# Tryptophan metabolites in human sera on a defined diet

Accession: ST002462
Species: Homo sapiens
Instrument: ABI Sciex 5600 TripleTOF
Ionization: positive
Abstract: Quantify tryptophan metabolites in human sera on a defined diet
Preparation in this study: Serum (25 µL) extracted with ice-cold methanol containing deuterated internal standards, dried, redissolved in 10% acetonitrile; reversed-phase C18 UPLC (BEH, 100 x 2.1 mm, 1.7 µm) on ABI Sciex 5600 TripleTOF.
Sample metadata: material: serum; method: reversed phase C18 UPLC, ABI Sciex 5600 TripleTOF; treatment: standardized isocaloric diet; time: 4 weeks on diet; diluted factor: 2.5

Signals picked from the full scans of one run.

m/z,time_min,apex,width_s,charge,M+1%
82.020,0.62,8.5e2,14,-,-
110.018,0.65,5.9e3,9,-,-
145.048,0.65,1.6e3,7,-,-
111.019,0.65,1.1e3,16,-,-
112.015,0.65,1.1e3,14,-,-
130.098,0.69,2.1e3,12,-,-
147.126,0.69,1.9e3,12,-,-
156.092,0.69,1.8e3,18,-,-
84.087,0.69,7.8e2,14,-,-
116.080,0.69,7.3e2,11,-,-
219.106,0.73,2.0e3,16,-,-
200.062,0.73,1.4e3,16,-,-
424.946,0.73,1.1e3,7,-,-
177.078,0.73,8.1e2,21,-,-
104.115,0.77,2.3e3,12,-,-
226.975,0.85,5.2e4,16,1,4
430.964,0.85,4.3e4,16,1,10
158.979,0.85,2.9e4,16,1,2
362.968,0.85,2.5e4,16,1,8
90.983,0.85,1.3e4,16,1,1
242.951,0.85,7.4e3,16,-,-
174.955,0.85,2.1e3,16,-,-
498.961,0.88,3.2e4,14,1,12
446.940,0.88,6.8e3,14,-,-
378.944,0.88,4.6e3,14,-,-
294.972,0.88,3.4e3,16,-,-
327.089,0.88,2.0e3,18,1,13
336.053,0.88,7.8e2,16,-,-
203.073,0.96,1.4e5,7,-,-
162.128,0.96,2.7e4,9,1,8
140.081,0.96,1.7e4,11,-,-
257.176,0.96,8.2e3,7,-,-
114.076,0.96,7.8e3,11,-,-
280.124,0.96,7.5e3,7,-,-
104.115,0.96,5.9e3,9,-,-
152.046,0.96,1.2e3,7,-,-
151.062,0.96,1.2e3,7,-,-
118.097,1.00,1.6e4,9,1,10
116.080,1.00,1.4e4,9,-,-
258.139,1.00,6.4e3,7,-,-
245.101,1.00,4.5e3,7,-,-
70.070,1.00,3.4e3,11,-,-
365.148,1.00,2.4e3,7,-,-
166.100,1.00,1.5e3,11,-,-
241.057,1.00,1.0e3,9,-,-
72.086,1.04,1.1e4,7,-,-
294.038,1.04,2.7e3,11,-,-
414.096,1.04,1.6e3,9,-,-
287.142,1.04,1.1e3,7,-,-
229.179,1.08,4.5e3,14,1,16
130.098,1.08,2.9e3,12,-,-
170.109,1.08,1.3e3,11,-,-
187.077,1.08,9.7e2,9,-,-
148.110,1.08,7.7e2,7,-,-
54.012,1.11,7.1e3,9,-,-
219.121,1.11,2.2e3,9,-,-
241.181,1.11,1.3e3,14,1,23
68.016,1.11,7.3e2,9,-,-
150.072,1.15,4.8e3,7,-,-
280.170,1.15,3.4e3,7,-,-
336.179,1.15,1.3e3,9,-,-
79.027,1.19,5.9e4,9,-,-
169.053,1.19,2.3e4,7,-,-
64.002,1.19,9.3e3,9,-,-
185.049,1.19,1.9e3,7,-,-
142.038,1.19,1.7e3,7,-,-
78.784,1.19,8.6e2,7,-,-
175.089,1.23,2.2e3,9,-,-
148.058,1.23,1.7e3,21,-,-
186.077,1.23,8.8e2,11,-,-
138.063,1.23,8.2e2,14,-,-
234.008,1.27,1.6e3,14,-,-
206.009,1.27,1.6e3,11,-,-
132.114,1.42,8.8e3,16,1,14
86.103,1.42,8.3e3,16,-,-
130.062,1.42,2.0e3,9,-,-
291.103,1.42,7.5e2,16,1,13
294.187,1.65,1.9e3,14,1,11
276.175,1.65,1.8e3,14,1,13
86.066,1.77,2.5e3,9,-,-
153.080,1.77,1.5e3,12,1,10
128.082,1.84,2.8e3,11,-,-
155.097,1.84,2.5e3,16,-,-
109.085,1.84,1.5e3,11,-,-
129.081,1.84,8.4e2,14,-,-
209.113,2.11,3.0e3,7,1,6
192.085,2.11,2.8e3,7,1,19
162.073,2.11,8.6e2,9,-,-
225.282,2.11,8.5e2,12,1,26
120.091,2.30,8.9e4,7,1,14
166.102,2.30,8.8e4,7,1,12
103.063,2.30,8.4e3,7,1,10
149.074,2.30,3.9e3,7,-,-
131.062,2.30,3.5e3,7,1,13
107.058,2.30,1.9e3,7,-,-
119.718,2.30,1.0e3,7,-,-
247.156,2.46,7.6e2,14,-,-
262.067,2.53,9.4e2,7,1,15
96.968,2.65,1.9e3,39,-,-
117.945,2.65,7.7e2,34,1,9
144.079,2.65,7.1e2,9,-,-
328.178,2.72,1.4e3,9,1,16
310.164,2.72,1.1e3,9,-,-
100.084,2.76,1.0e3,9,-,-
204.029,2.88,1.3e3,11,-,-
54.012,2.92,9.2e3,39,-,-
68.016,2.92,9.0e2,39,-,-
188.090,3.03,6.8e4,7,1,17
205.119,3.03,3.3e4,7,-,-
146.073,3.07,4.7e3,7,-,-
159.107,3.07,3.2e3,7,1,16
144.094,3.07,2.3e3,7,-,-
130.097,3.07,1.1e3,7,-,-
221.115,3.07,7.0e2,9,-,-
220.141,3.11,1.1e3,9,-,-
217.128,3.11,7.7e2,16,1,19
246.196,3.18,3.5e3,23,-,-
130.978,3.18,1.9e3,69,1,13
158.096,3.18,1.0e3,9,-,-
89.946,3.18,8.6e2,11,-,-
159.062,3.22,1.2e3,14,-,-
185.099,3.22,8.6e2,16,-,-
155.085,3.26,9.1e2,14,1,18
137.072,3.26,8.8e2,9,-,-
126.103,3.38,9.7e2,18,-,-
316.248,3.41,6.5e3,7,-,-
352.353,3.41,3.7e3,9,-,-
353.358,3.41,1.6e3,12,1,12
210.946,3.41,7.3e2,14,-,-
79.027,3.45,1.2e3,34,1,5
169.113,3.45,7.5e2,7,-,-
272.166,3.64,1.4e3,11,-,-
261.161,3.64,7.1e2,14,-,-
100.084,3.68,1.3e3,9,-,-
164.086,3.80,1.3e3,7,-,-
114.101,3.80,9.2e2,7,-,-
239.114,3.84,9.7e2,11,-,-
188.090,3.95,2.3e3,7,-,-
334.187,3.99,7.6e2,12,-,-
169.102,4.10,4.5e3,12,-,-
151.089,4.10,3.2e3,9,-,-
123.091,4.10,3.1e3,14,-,-
187.115,4.10,1.8e3,14,-,-
95.093,4.10,8.8e2,9,-,-
141.103,4.10,8.2e2,9,-,-
173.098,4.14,1.6e3,9,-,-
156.118,4.33,1.5e3,9,-,-
196.116,4.33,1.1e3,12,-,-
173.098,4.33,8.7e2,9,-,-
139.089,4.33,8.3e2,9,-,-
197.147,4.45,7.8e2,9,-,-
142.135,4.53,7.2e2,16,-,-
275.173,4.64,9.0e3,11,-,-
96.968,4.64,2.1e3,78,-,-
158.977,4.64,2.0e3,76,-,-
124.976,4.64,7.4e2,34,-,-
144.115,4.68,1.7e3,7,1,12
153.106,4.68,9.4e2,9,-,-
213.134,4.68,9.2e2,9,-,-
195.122,4.68,7.5e2,9,-,-
352.352,4.68,7.2e2,16,-,-
105.042,4.76,2.6e3,7,-,-
217.129,4.79,2.8e3,7,-,-
180.083,4.79,1.5e3,7,-,-
158.131,4.79,8.3e2,7,-,-
88.046,4.83,1.1e3,11,-,-
130.061,4.91,1.7e3,7,-,-
209.100,4.99,1.8e3,7,1,16
169.103,4.99,1.2e3,9,-,-
123.091,4.99,7.4e2,9,-,-
227.113,5.10,2.7e3,7,1,21
187.115,5.10,2.4e3,16,-,-
120.091,5.14,3.6e3,11,-,-
114.101,5.14,1.2e3,9,-,-
166.103,5.14,9.7e2,14,-,-
195.101,5.18,3.0e3,11,1,19
321.203,5.22,8.1e2,11,-,-
183.119,5.29,7.2e2,7,-,-
352.206,5.37,2.1e3,14,-,-
209.100,5.41,4.5e3,7,1,20
231.148,5.41,1.9e3,14,-,-
123.091,5.41,1.7e3,9,-,-
271.144,5.41,1.7e3,14,-,-
169.102,5.41,1.6e3,12,-,-
187.115,5.41,1.3e3,7,-,-
182.098,5.41,1.2e3,14,-,-
258.046,5.41,1.1e3,18,-,-
114.101,5.41,8.9e2,9,-,-
151.090,5.41,8.3e2,14,-,-
141.104,5.41,7.1e2,12,-,-
227.152,5.56,4.6e3,18,1,27
285.163,5.56,3.5e3,9,1,30
245.165,5.56,1.8e3,14,1,22
316.097,5.56,1.4e3,16,-,-
170.134,5.60,1.5e4,7,-,-
289.190,5.60,9.7e3,11,-,-
210.132,5.60,9.6e3,7,-,-
153.106,5.60,1.6e3,16,-,-
125.107,5.60,1.1e3,9,-,-
120.091,5.94,1.4e3,7,-,-
166.102,5.98,7.5e2,9,-,-
418.242,6.02,8.6e2,14,-,-
194.135,6.06,4.7e3,9,1,15
172.150,6.10,5.2e3,9,1,17
155.121,6.10,2.9e3,9,1,13
109.110,6.10,1.6e3,9,-,-
199.164,6.14,1.0e4,7,-,-
289.183,6.17,1.1e3,14,-,-
202.137,6.17,1.1e3,16,-,-
186.240,6.17,7.4e2,14,-,-
286.232,6.29,4.9e3,12,-,-
112.965,6.29,1.3e3,25,-,-
201.133,6.33,5.0e3,16,-,-
241.130,6.33,4.7e3,16,-,-
130.077,6.33,1.6e3,12,-,-
206.102,6.40,2.3e3,7,-,-
299.174,6.40,1.8e3,23,-,-
197.137,6.44,1.5e3,9,-,-
241.131,6.56,9.4e3,7,-,-
201.133,6.56,3.8e3,7,-,-
303.208,6.60,3.9e3,12,1,31
352.354,6.67,1.8e3,9,-,-
241.169,6.67,8.9e2,14,-,-
299.179,6.75,2.1e3,12,-,-
259.183,6.75,1.3e3,7,-,-
223.117,6.79,1.8e3,11,-,-
153.038,6.79,1.6e3,9,-,-
175.052,6.79,9.4e2,16,-,-
184.152,6.86,1.5e3,11,-,-
310.236,7.02,8.6e2,14,-,-
217.126,7.02,7.3e2,16,-,-
117.945,7.09,9.2e2,28,-,-
319.165,7.17,7.4e2,9,-,-
185.134,7.28,1.7e3,9,-,-
98.969,7.32,7.3e2,44,-,-
311.182,7.36,3.7e3,7,-,-
271.184,7.36,3.6e3,9,-,-
253.171,7.36,1.1e3,14,-,-
195.119,7.40,1.6e3,12,-,-
127.050,7.40,9.2e2,9,-,-
217.131,7.40,8.0e2,16,-,-
155.121,7.40,7.3e2,12,-,-
171.118,7.44,1.2e4,7,-,-
125.107,7.44,1.1e4,7,-,-
211.116,7.44,1.0e4,7,1,12
97.109,7.44,4.2e3,7,-,-
169.102,7.44,2.7e3,9,-,-
107.095,7.44,1.6e3,7,-,-
153.105,7.44,1.5e3,7,-,-
284.085,7.44,1.3e3,14,-,-
157.100,7.44,1.2e3,9,-,-
135.092,7.44,1.1e3,7,-,-
143.119,7.44,1.1e3,7,-,-
151.089,7.44,7.9e2,14,-,-
123.091,7.44,7.1e2,14,-,-
186.168,7.48,1.7e3,14,-,-
255.148,7.51,2.7e4,14,1,17
215.150,7.51,2.2e4,14,1,16
233.163,7.51,5.6e3,9,-,-
129.066,7.51,3.6e3,7,-,-
327.114,7.51,2.7e3,9,-,-
101.068,7.51,1.7e3,9,-,-
197.137,7.51,1.6e3,9,-,-
111.053,7.51,1.4e3,7,-,-
271.120,7.51,1.2e3,14,-,-
278.226,7.51,1.1e3,9,-,-
310.237,7.55,1.9e3,11,-,-
301.152,7.59,1.7e3,9,-,-
208.153,7.59,1.1e3,11,-,-
157.100,7.59,8.9e2,9,-,-
300.178,7.63,8.6e2,18,-,-
273.200,7.67,2.1e4,9,-,-
313.197,7.67,1.7e4,9,1,24
255.187,7.67,1.1e4,9,-,-
169.103,7.67,1.7e3,18,-,-
152.031,7.67,1.7e3,7,-,-
123.091,7.67,8.0e2,14,-,-
211.155,7.67,7.2e2,14,-,-
299.181,7.82,1.6e3,14,-,-
259.183,7.82,1.0e3,7,-,-
139.125,7.90,1.1e3,14,-,-
166.102,7.90,9.7e2,11,-,-
333.181,7.97,4.2e4,7,1,27
367.184,8.05,4.9e3,9,-,-
195.120,8.05,8.2e2,9,-,-
198.169,8.13,5.7e3,7,-,-
267.150,8.13,9.0e2,18,-,-
327.214,8.28,9.5e2,9,-,-
299.173,8.32,2.7e3,9,1,30
449.327,8.32,7.1e2,12,-,-
197.137,8.32,7.0e2,9,-,-
139.125,8.36,1.9e3,7,-,-
333.182,8.47,1.2e4,7,1,26
367.184,8.55,2.6e4,9,-,-
299.174,8.55,3.6e3,9,1,25
341.132,8.55,2.0e3,12,-,-
125.071,8.55,1.4e3,9,-,-
331.243,8.59,1.9e3,12,-,-
229.167,8.63,7.5e4,9,1,23
269.166,8.63,4.8e4,12,1,22
285.138,8.63,1.9e3,14,-,-
233.010,8.63,1.5e3,9,-,-
303.109,8.63,9.8e2,9,-,-
247.182,8.66,1.1e4,12,-,-
171.119,8.66,9.0e3,9,-,-
125.107,8.66,3.9e3,7,-,-
211.155,8.66,2.2e3,9,-,-
301.105,8.66,9.0e2,9,-,-
193.142,8.66,8.1e2,21,-,-
200.185,8.74,4.3e3,9,-,-
185.136,8.74,1.9e3,7,-,-
139.124,8.74,1.4e3,11,-,-
229.168,8.82,6.7e4,7,1,20
269.165,8.82,5.4e4,7,1,19
300.100,8.82,6.7e3,11,-,-
171.119,8.82,6.4e3,9,-,-
247.181,8.82,5.1e3,7,-,-
125.107,8.82,3.1e3,9,-,-
211.155,8.82,1.1e3,9,-,-
367.183,8.89,1.3e4,9,-,-
270.236,8.89,8.2e2,9,-,-
314.269,8.93,4.5e3,11,1,23
130.978,8.93,1.3e3,103,-,-
222.170,9.05,5.1e3,7,1,17
200.185,9.05,3.9e3,9,1,17
183.156,9.05,1.5e3,9,-,-
139.124,9.05,7.2e2,9,-,-
419.312,9.09,7.1e2,9,-,-
283.223,9.20,8.4e2,14,-,-
295.185,9.32,1.8e3,16,-,-
223.118,9.39,7.0e3,7,-,-
209.139,9.43,2.2e3,9,1,26
352.286,9.55,1.6e3,18,1,25
234.172,9.55,1.1e3,9,-,-
158.977,9.58,1.6e3,101,-,-
112.965,9.58,1.2e3,101,-,-
261.199,9.66,7.2e3,7,-,-
157.102,9.66,3.0e3,9,-,-
314.117,9.66,2.1e3,7,-,-
225.174,9.66,1.5e3,7,-,-
355.149,9.66,8.1e2,9,-,-
283.183,9.70,2.3e4,7,1,20
243.186,9.70,1.5e4,7,-,-
96.968,9.70,1.8e3,110,-,-
315.170,9.70,8.9e2,9,-,-
350.271,9.70,8.1e2,11,-,-
288.221,9.74,2.0e3,23,-,-
328.287,9.74,1.8e3,9,1,22
229.169,9.74,1.2e3,14,-,-
347.271,9.78,6.7e3,11,-,-
325.286,9.78,4.4e3,7,-,-
327.216,9.85,1.3e4,18,1,19
243.186,9.85,9.8e3,7,-,-
283.184,9.85,7.4e3,7,-,-
287.218,9.85,7.1e3,18,-,-
350.294,9.85,1.0e3,16,-,-
241.217,9.93,9.4e3,9,-,-
263.202,9.93,6.8e3,7,-,-
214.203,9.93,2.4e3,7,-,-
224.189,9.93,1.7e3,7,-,-
285.249,9.97,1.2e3,7,-,-
225.134,10.01,4.4e3,7,-,-
185.136,10.01,3.4e3,7,-,-
125.107,10.01,1.8e3,7,-,-
199.154,10.04,1.1e3,11,-,-
186.077,10.27,1.1e3,14,-,-
294.275,10.27,7.9e2,12,-,-
98.969,10.27,7.6e2,85,-,-
124.976,10.27,7.3e2,69,-,-
327.215,10.31,1.7e3,14,1,23
315.171,10.35,1.8e3,18,1,19
277.072,10.39,2.5e4,7,1,13
236.188,10.39,1.0e4,16,1,12
214.203,10.39,7.8e3,11,1,15
237.135,10.39,3.7e3,9,-,-
197.174,10.39,2.1e3,11,1,13
330.302,10.39,1.7e3,11,-,-
295.185,10.39,1.3e3,18,1,22
254.201,10.39,1.0e3,14,-,-
275.203,10.43,9.8e2,9,-,-
273.199,10.43,9.7e2,16,-,-
179.161,10.43,8.1e2,9,-,-
226.204,10.47,7.6e3,7,-,-
266.202,10.47,4.4e3,9,-,-
355.250,10.62,1.8e3,14,-,-
361.289,10.70,3.7e3,9,1,24
427.245,10.70,3.6e3,9,-,-
369.233,10.70,1.8e3,7,-,-
339.303,10.70,1.5e3,14,-,-
387.248,10.70,1.4e3,18,-,-
296.264,10.77,8.6e2,9,-,-
257.202,10.81,1.0e5,9,-,-
297.200,10.81,9.2e4,9,-,-
275.216,10.81,7.5e4,9,-,-
298.205,10.81,3.3e4,9,-,-
276.220,10.81,2.4e4,9,-,-
171.118,10.81,2.3e4,9,-,-
125.106,10.81,9.6e3,11,-,-
239.189,10.81,7.6e3,9,-,-
328.135,10.81,5.2e3,9,-,-
